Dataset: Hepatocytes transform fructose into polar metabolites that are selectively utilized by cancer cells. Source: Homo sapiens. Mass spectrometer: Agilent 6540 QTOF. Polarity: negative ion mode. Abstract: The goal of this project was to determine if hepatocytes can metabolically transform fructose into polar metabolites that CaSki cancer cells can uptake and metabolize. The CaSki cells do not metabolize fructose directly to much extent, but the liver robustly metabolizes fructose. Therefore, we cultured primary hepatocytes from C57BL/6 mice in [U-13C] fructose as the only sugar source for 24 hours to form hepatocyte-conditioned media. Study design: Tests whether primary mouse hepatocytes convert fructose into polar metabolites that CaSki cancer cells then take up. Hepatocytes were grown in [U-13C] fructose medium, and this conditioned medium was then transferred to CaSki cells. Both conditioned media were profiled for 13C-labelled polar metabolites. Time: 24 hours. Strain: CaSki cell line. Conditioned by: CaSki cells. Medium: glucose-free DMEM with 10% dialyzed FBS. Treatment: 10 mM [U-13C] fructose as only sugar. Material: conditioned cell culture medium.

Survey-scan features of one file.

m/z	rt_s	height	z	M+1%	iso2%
198.991	692	8.6e2	-	-	-
264.955	692	7.7e2	-	-	-
77.003	692	6.0e2	-	-	-
328.909	693	1.7e3	-	-	-
210.978	693	1.3e3	-	-	-
351.311	693	8.2e2	-	-	-
205.036	693	5.4e2	-	-	-
215.053	694	1.7e3	-	-	-
209.032	694	1.7e3	-	-	-
330.910	694	1.0e3	-	-	-
494.976	694	6.2e2	-	-	-
207.019	695	1.4e3	-	-	-
488.968	695	9.2e2	-	-	-
394.886	695	5.8e2	-	-	-
173.009	696	9.8e2	-	-	-
90.994	696	8.9e2	-	-	-
158.994	697	1.1e3	-	-	-
746.823	697	7.1e2	-	-	-
182.997	697	6.8e2	-	-	-
166.985	697	6.0e2	-	-	-
290.993	698	9.4e2	-	-	-
210.981	698	9.0e2	-	-	-
222.986	698	6.1e2	-	-	-
436.942	699	8.5e2	-	-	-
240.998	699	7.1e2	-	-	-
255.238	700	1.9e3	1	20	-
160.942	700	1.0e3	-	-	-
936.871	701	7.2e2	-	-	-
257.940	701	6.6e2	-	-	-
158.012	701	6.5e2	-	-	-
203.940	702	1.0e3	-	-	-
198.993	702	6.8e2	-	-	-
140.981	703	1.2e3	-	-	-
486.942	703	9.4e2	-	-	-
142.922	703	8.0e2	-	-	-
130.999	703	6.4e2	-	-	-
114.939	703	5.5e2	-	-	-
534.876	703	5.4e2	-	-	-
1112.846	704	5.9e2	-	-	-
536.940	704	5.8e2	-	-	-
86.976	706	1.8e3	-	-	-
230.991	706	1.5e3	-	-	-
224.880	706	1.0e3	-	-	-
514.943	706	7.4e2	-	-	-
106.003	706	6.5e2	-	-	-
258.878	706	5.8e2	-	-	-
1406.715	707	1.5e3	1	22	-
254.886	708	1.7e3	-	-	-
470.871	708	1.6e3	-	-	-
588.803	708	1.4e3	-	-	-
579.804	708	1.1e3	-	-	-
646.834	708	1.0e3	-	-	-
590.804	708	8.8e2	-	-	-
1076.770	708	8.2e2	-	-	-
800.822	708	7.8e2	-	-	-
118.943	708	7.4e2	-	-	-
822.805	708	6.6e2	-	-	-
1288.793	708	6.3e2	-	-	-
510.804	708	6.1e2	-	-	-
414.837	709	1.8e3	1	25	62
403.838	709	1.6e3	-	-	-
79.958	709	1.2e3	-	-	-
358.912	709	1.1e3	-	-	-
305.074	709	1.1e3	-	-	-
787.115	709	1.0e3	-	-	-
1318.733	709	9.5e2	-	-	-
709.118	709	8.7e2	-	-	-
90.973	709	8.1e2	-	-	-
592.800	709	7.7e2	-	-	-
263.895	709	7.6e2	-	-	-
330.915	709	7.0e2	-	-	-
789.121	709	6.6e2	-	-	-
282.986	709	6.6e2	-	-	-
1582.680	709	6.5e2	-	-	-
314.885	710	8.5e2	-	-	-
615.160	710	7.2e2	-	-	-
486.844	710	6.0e2	-	-	-
374.885	711	1.0e3	-	-	-
256.882	711	9.0e2	-	-	-
226.876	711	8.6e2	-	-	-
764.767	711	6.6e2	-	-	-
245.888	711	6.5e2	-	-	-
149.006	711	5.9e2	-	-	-
280.989	712	1.2e3	-	-	-
230.987	712	1.2e3	-	-	-
564.841	712	7.4e2	-	-	-
386.049	712	5.6e2	-	-	-
704.858	712	5.4e2	-	-	-
388.873	713	1.4e3	-	-	-
230.917	713	1.3e3	-	-	-
1112.834	713	6.3e2	-	-	-
129.022	714	9.0e2	-	-	-
198.996	714	5.4e2	-	-	-
683.270	715	8.4e2	-	-	-
212.915	715	7.6e2	-	-	-
1171.793	715	6.2e2	-	-	-
241.001	715	5.7e2	-	-	-
314.948	716	1.5e3	-	-	-
119.000	716	7.6e2	-	-	-
528.893	717	1.8e3	-	-	-
